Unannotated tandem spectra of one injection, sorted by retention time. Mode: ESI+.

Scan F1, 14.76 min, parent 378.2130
m/e;abundance
99.0379;0.563
101.0103;0.169
111.1399;0.155
113.0789;0.304
115.0280;0.334
123.1307;0.218
141.0647;0.235
157.0638;0.376
248.0455;0.259
318.1999;0.202
343.0518;0.346
359.3725;0.188
360.2919;0.955
361.1716;1.000

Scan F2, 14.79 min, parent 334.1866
m/e;abundance
99.1322;0.209
101.1250;0.344
109.1278;0.167
111.1476;0.212
113.0972;0.196
149.1395;0.250
157.1054;0.302
167.0960;0.187
169.0599;0.308
171.1379;0.154
215.1730;0.308
299.2468;0.156
316.1873;0.709
317.1205;1.000

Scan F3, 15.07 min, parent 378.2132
m/e;abundance
97.1286;0.344
99.0640;0.551
101.1143;0.266
111.1237;0.280
113.0069;0.267
115.1571;0.363
123.1650;0.373
141.0367;0.352
157.1579;0.360
248.2375;0.483
318.1577;0.225
343.2241;0.180
360.1330;1.000
361.1888;0.915

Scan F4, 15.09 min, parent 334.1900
m/e;abundance
99.0535;0.208
101.0742;0.267
113.0121;0.207
115.1449;0.130
149.0628;0.142
156.9955;0.195
167.1684;0.125
169.0396;0.189
171.1342;0.298
215.0503;0.271
274.2867;0.126
299.2026;0.099
316.2864;0.468
317.1846;1.000

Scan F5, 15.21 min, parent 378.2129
m/e;abundance
101.0509;0.175
111.0706;0.227
113.0958;0.264
115.1352;0.221
123.0544;0.160
141.1592;0.284
157.1253;0.471
248.2298;0.237
289.9118;0.220
318.2247;0.318
342.1222;0.148
343.3279;0.221
360.2502;1.000
361.2501;0.880

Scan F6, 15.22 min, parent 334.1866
m/e;abundance
97.0230;0.256
99.1203;0.130
101.0626;0.232
113.1067;0.106
115.1381;0.162
149.1318;0.134
157.0417;0.122
167.1035;0.104
169.1471;0.226
171.1037;0.230
215.1861;0.293
299.2471;0.249
316.2654;0.483
317.1269;1.000

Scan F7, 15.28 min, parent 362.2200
m/e;abundance
97.0515;0.156
99.0811;0.205
111.0483;0.097
113.1092;0.145
123.1579;0.084
157.0784;0.111
243.1666;0.068
299.2307;0.052
302.1544;0.096
320.3522;0.049
327.2966;0.054
343.4218;0.065
344.4049;0.370
345.2154;1.000

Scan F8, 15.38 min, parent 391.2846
m/e;abundance
71.0793;0.139
99.0676;0.115
113.0885;0.327
148.9755;0.848
150.0076;0.411
167.0862;0.130
261.3046;0.103
262.1416;0.121
279.1443;0.398
280.1409;0.639
357.1711;0.161
374.3723;0.356
375.1970;0.390
391.2885;1.000

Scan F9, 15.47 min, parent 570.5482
m/e;abundance
135.0661;0.079
137.1595;0.046
149.1151;0.048
215.1159;0.046
225.1951;0.466
254.2720;0.218
271.2989;0.071
272.3032;1.000
311.3889;0.103
328.3705;0.175
371.3128;0.065
535.4526;0.047
552.3472;0.113
553.4384;0.610

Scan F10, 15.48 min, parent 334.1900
m/e;abundance
97.1218;0.231
101.1098;0.342
113.0876;0.316
115.0849;0.292
131.0760;0.140
149.1081;0.143
157.1053;0.198
169.1030;0.231
171.1921;0.209
215.1985;0.286
274.1884;0.174
299.2532;0.196
316.2338;0.597
317.1821;1.000

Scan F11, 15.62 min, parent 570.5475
m/e;abundance
123.0476;0.045
135.0966;0.077
137.0810;0.070
149.0794;0.057
207.2450;0.046
225.1857;0.487
254.3118;0.194
272.2655;1.000
311.3578;0.064
328.3289;0.157
371.2668;0.073
496.5338;0.142
552.6497;0.090
553.4254;0.487

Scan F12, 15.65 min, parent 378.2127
m/e;abundance
97.0969;0.355
99.0360;0.652
111.1447;0.176
113.0683;0.238
115.1109;0.412
123.1174;0.173
141.1500;0.233
157.0798;0.523
248.2198;0.218
318.1872;0.448
342.3268;0.153
343.1836;0.329
360.3475;1.000
361.2250;0.777

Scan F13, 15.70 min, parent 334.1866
m/e;abundance
99.1272;0.233
101.1256;0.369
109.1334;0.129
113.1280;0.268
123.1285;0.164
157.1525;0.212
167.1079;0.182
169.1369;0.224
171.2226;0.285
215.2068;0.344
274.1548;0.167
299.1537;0.310
316.2420;0.530
317.1741;1.000

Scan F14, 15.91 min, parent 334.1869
m/e;abundance
99.0933;0.234
101.1297;0.316
113.1232;0.185
115.0793;0.144
123.1537;0.243
149.0374;0.201
157.1937;0.242
167.0659;0.113
169.1361;0.240
171.2155;0.253
215.1472;0.425
299.2732;0.131
316.3838;1.000
317.1457;0.996

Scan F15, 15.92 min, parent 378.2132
m/e;abundance
97.0941;0.638
99.0679;0.764
101.0726;0.318
111.0867;0.320
113.1175;0.270
115.0910;0.428
141.0602;0.253
157.1000;0.595
248.1775;0.457
318.2191;0.458
343.2540;0.369
349.2999;0.320
360.3488;1.000
361.2797;0.964

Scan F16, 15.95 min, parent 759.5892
m/e;abundance
149.0453;0.147
184.0739;1.000
185.0778;0.120
225.0406;0.083
281.0515;0.163
282.0497;0.070
299.0641;0.110
342.0202;0.086
416.0381;0.117
474.4717;0.087
524.3055;0.089
639.4457;0.080
640.4427;0.178
699.4828;0.070

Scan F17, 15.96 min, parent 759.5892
m/e;abundance
184.0940;0.368
281.1110;0.318
282.1461;0.234
503.1895;0.365
504.2164;0.551
505.2419;0.241
618.7563;0.322
619.5890;0.270
629.3994;0.583
699.4155;0.892
700.5338;1.000
701.6188;0.543
741.6899;0.669
742.5162;0.584

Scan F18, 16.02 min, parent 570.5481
m/e;abundance
135.1328;0.083
137.0975;0.042
149.1289;0.054
225.2165;0.504
254.2743;0.176
271.2425;0.068
272.2592;1.000
272.9248;0.044
328.3538;0.155
496.5627;0.136
553.4096;0.074

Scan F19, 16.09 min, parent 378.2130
m/e;abundance
99.0262;0.450
101.1196;0.240
111.0640;0.222
113.0567;0.315
115.0681;0.369
123.0905;0.276
141.1130;0.276
157.1466;0.419
248.1555;0.260
315.2648;0.149
318.1667;0.224
343.2066;0.262
360.2488;1.000
361.2652;0.797

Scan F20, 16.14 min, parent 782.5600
m/e;abundance
184.0217;1.000
185.0447;0.179
186.0442;0.042

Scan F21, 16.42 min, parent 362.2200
m/e;abundance
99.0907;0.206
101.0845;0.090
113.0744;0.134
115.0528;0.055
123.1487;0.106
141.1263;0.062
157.1284;0.129
215.1552;0.069
243.0669;0.134
259.2688;0.076
302.2169;0.086
327.2342;0.077
344.2832;0.400
345.1947;1.000

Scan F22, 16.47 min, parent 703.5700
m/e;abundance
184.0813;1.000
185.0473;0.269
186.0760;0.091
645.5150;0.028
671.5432;0.044
684.7000;0.066
685.6467;0.132
703.5737;0.072

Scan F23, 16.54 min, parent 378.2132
m/e;abundance
97.0557;0.321
99.0907;0.568
101.0582;0.265
111.1229;0.162
113.0675;0.261
115.1133;0.359
141.1517;0.247
157.0334;0.407
248.0676;0.262
318.1660;0.218
343.2543;0.226
359.3210;0.188
360.3197;0.781
361.1820;1.000

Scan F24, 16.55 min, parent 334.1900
m/e;abundance
99.0363;0.169
101.0091;0.242
113.0756;0.202
115.0484;0.211
123.0345;0.141
149.1513;0.195
167.1090;0.131
169.0667;0.201
171.1367;0.204
204.2333;0.130
215.1043;0.464
299.0259;0.201
316.2072;0.617
317.1332;1.000

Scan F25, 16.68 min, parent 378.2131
m/e;abundance
97.0868;0.373
99.0287;0.606
101.0623;0.227
111.1372;0.246
113.0692;0.289
115.0962;0.381
123.0981;0.268
141.0961;0.245
157.0852;0.580
248.1950;0.457
318.1407;0.384
343.2262;0.220
360.3035;1.000
361.2384;0.906

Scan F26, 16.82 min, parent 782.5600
m/e;abundance
184.0505;1.000
185.0079;0.177
186.0222;0.034
415.2116;0.026
723.6094;0.024

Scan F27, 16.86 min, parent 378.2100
m/e;abundance
97.0668;0.507
99.0868;0.418
101.0017;0.231
111.1305;0.194
113.1378;0.264
115.0465;0.311
123.1233;0.296
141.0379;0.250
157.1684;0.493
318.1452;0.296
343.2506;0.232
359.7055;0.235
360.3107;1.000
361.2291;0.858

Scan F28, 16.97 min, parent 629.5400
m/e;abundance
203.2168;0.040
204.2069;0.022
269.2613;0.070
270.2384;0.069
341.3877;0.945
342.3412;1.000
343.3056;0.175
344.2584;0.027
396.3689;0.025

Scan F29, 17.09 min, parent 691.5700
m/e;abundance
125.0002;0.031
184.0739;1.000
185.0775;0.271
186.0782;0.116

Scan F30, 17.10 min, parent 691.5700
m/e;abundance
184.0640;1.000
185.0814;0.306
186.0368;0.107
592.6790;0.027
593.5737;0.048
672.6259;0.066
673.6364;0.126

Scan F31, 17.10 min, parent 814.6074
m/e;abundance
627.6041;0.036
628.6003;0.045
629.6862;0.228
631.5140;0.104
755.5029;1.000
756.5977;0.559

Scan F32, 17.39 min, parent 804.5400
m/e;abundance
146.9822;0.314
184.0739;0.137
313.2748;0.023
314.2780;0.022
488.2267;0.021
598.4932;0.125
599.4963;0.045
619.4717;0.162
620.4749;1.000
621.4778;0.360
743.4633;0.034
744.4675;0.418
745.4716;0.184
804.5446;0.093

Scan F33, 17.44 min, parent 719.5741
m/e;abundance
184.0593;1.000
595.5096;0.130
701.6100;0.182

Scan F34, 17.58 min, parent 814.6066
m/e;abundance
502.3608;0.120
503.3472;0.041
504.4156;0.021
524.4044;0.023
627.6102;0.046
628.6602;0.065
629.6327;0.418
672.7234;0.066
673.6737;0.223
674.6465;0.062
754.5535;0.036
755.6821;0.053
756.6593;1.000

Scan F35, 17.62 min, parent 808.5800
m/e;abundance
184.0556;1.000
185.0153;0.156
623.6024;0.024
624.5647;0.060
747.7250;0.146
748.6010;0.671
749.5529;0.117

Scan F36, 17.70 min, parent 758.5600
m/e;abundance
184.0176;1.000
185.0219;0.239
186.0627;0.076
758.5692;0.056

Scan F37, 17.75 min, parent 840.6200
m/e;abundance
184.1275;0.061
500.4352;0.039
502.4450;0.045
655.4920;0.269
657.6431;0.098
710.4316;0.088
780.8020;0.175
781.6915;1.000
782.6617;0.190
804.9907;0.044
808.7526;0.112
811.1083;0.035
822.6227;0.218
823.6605;0.156

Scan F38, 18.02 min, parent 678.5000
m/e;abundance
95.0853;0.034
109.1015;0.040
121.1020;0.025
133.0862;0.043
184.0736;0.457
209.1908;0.039
291.2318;0.033
311.2932;0.035
323.2564;0.024
535.4726;0.123
536.4753;0.160
537.4793;1.000
678.5010;0.069

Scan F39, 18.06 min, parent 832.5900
m/e;abundance
184.0482;1.000
355.0207;0.028
648.5636;0.034
649.5239;0.028
771.5743;0.027
772.5892;0.225
773.5658;0.306
814.6672;0.022
815.6165;0.029

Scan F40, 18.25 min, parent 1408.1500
m/e;abundance
98.9842;0.036
125.0002;0.102
184.0738;1.000
185.0773;0.111
186.0779;0.025

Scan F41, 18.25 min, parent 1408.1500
m/e;abundance
685.6796;0.023
686.6913;0.029
703.7989;0.930
704.6567;1.000
705.5757;0.207
717.7107;0.039
718.7114;0.042
886.8368;0.576
887.7654;0.795
888.7080;0.191
889.6443;0.021

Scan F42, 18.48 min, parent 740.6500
m/e;abundance
184.0987;1.000
185.0449;0.215
186.0690;0.065
599.6036;0.037
710.8778;0.113
721.7866;0.076
722.7676;0.117

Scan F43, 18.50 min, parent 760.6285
m/e;abundance
146.9823;0.102
184.0739;0.184
185.0775;0.041
537.5720;0.027
555.5832;0.024
577.5645;1.000
701.5578;0.483
760.6326;0.040

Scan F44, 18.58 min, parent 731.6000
m/e;abundance
184.0517;1.000
185.0414;0.349
186.0603;0.123
682.2834;0.047
713.5773;0.172

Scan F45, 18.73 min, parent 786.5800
m/e;abundance
120.9664;0.020
125.0001;0.046
164.0088;0.029
184.0739;1.000
185.0775;0.404
186.0782;0.380
187.0817;0.072
623.5074;0.028
645.4875;0.094

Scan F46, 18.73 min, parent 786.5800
m/e;abundance
184.0637;1.000
185.0761;0.431
186.0723;0.350
187.0373;0.074
645.5441;0.309
663.5995;0.022
743.5422;0.334

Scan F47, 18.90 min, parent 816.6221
m/e;abundance
184.0450;0.062
502.5880;0.025
631.7261;0.174
675.5537;0.125
688.3546;0.025
756.5795;0.023
757.5085;0.042
758.6894;1.000

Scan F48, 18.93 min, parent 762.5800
m/e;abundance
125.0000;0.041
184.0737;1.000
185.0773;0.446
186.0780;0.463
187.0814;0.100

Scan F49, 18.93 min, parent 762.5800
m/e;abundance
184.0937;1.000
185.0641;0.467
186.0457;0.497
187.0701;0.113

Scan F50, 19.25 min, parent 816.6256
m/e;abundance
184.0218;1.000
502.4401;0.059
503.5262;0.028
504.4078;0.055
505.5312;0.030
506.4507;0.035
550.3940;0.163
631.6652;0.146
674.9002;0.144
675.6369;0.283
756.6443;0.036
757.6337;0.172
758.6921;0.090
773.6700;0.040

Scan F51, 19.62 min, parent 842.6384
m/e;abundance
184.0287;0.185
528.4147;0.024
550.5146;0.046
657.6826;0.027
782.6607;0.200
783.6421;0.868
784.7433;1.000
806.7068;0.022
810.9167;0.025

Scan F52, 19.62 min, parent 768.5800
m/e;abundance
184.0873;1.000
185.0362;0.176
186.0293;0.025
526.3809;0.042
527.3925;0.079

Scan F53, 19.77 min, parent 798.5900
m/e;abundance
184.0215;1.000
185.0333;0.173
186.0396;0.029
673.5897;0.021
674.6998;0.025
738.6604;0.049
739.6415;0.023
754.5677;0.056
755.5738;0.023

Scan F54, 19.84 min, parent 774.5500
m/e;abundance
184.0542;0.211
185.0595;0.039
385.2640;0.292
390.2715;1.000
633.5374;0.024
649.5478;0.031
650.5359;0.021
756.5650;0.158

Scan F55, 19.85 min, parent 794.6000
m/e;abundance
125.0003;0.032
146.9825;0.069
184.0740;1.000
185.0775;0.162
186.0782;0.036
589.5220;0.034
611.5031;0.100
735.4968;0.053

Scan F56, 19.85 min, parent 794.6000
m/e;abundance
184.0603;0.924
185.0120;0.138
526.3422;0.033
527.3230;0.060
611.5130;0.167
734.8283;0.068
735.5218;1.000

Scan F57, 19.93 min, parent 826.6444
m/e;abundance
184.0739;1.000
185.0780;0.073
263.0255;0.050
263.1863;0.038
279.1470;0.141
280.1497;0.053
455.2890;0.048
467.2505;0.045
561.3270;0.052
647.9531;0.041
659.5441;0.052

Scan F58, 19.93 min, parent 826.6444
m/e;abundance
183.9991;0.188
279.1489;0.300
280.1160;0.072
462.3902;0.083
464.3687;0.139
641.5586;0.089
766.5800;0.127
767.5382;1.000
768.6776;0.731
790.8906;0.078
791.7325;0.082
796.3401;0.083
808.8399;0.123
819.6710;0.099

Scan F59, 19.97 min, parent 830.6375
m/e;abundance
146.9821;0.227
162.9554;0.024
184.0738;0.561
255.0621;0.023
445.2682;0.032
625.5162;0.026
644.1113;0.027
646.5529;0.155
647.4360;0.122
647.5612;1.000
656.8770;0.027
699.5468;0.024
770.5590;0.033
771.5576;0.181

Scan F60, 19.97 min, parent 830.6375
m/e;abundance
184.0744;0.030
504.3593;0.023
647.6148;0.110
707.5007;0.020
770.7453;0.075
771.6364;1.000
772.7601;0.132
790.7299;0.055
794.8149;0.056

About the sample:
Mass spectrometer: LTQ Velos ETD
This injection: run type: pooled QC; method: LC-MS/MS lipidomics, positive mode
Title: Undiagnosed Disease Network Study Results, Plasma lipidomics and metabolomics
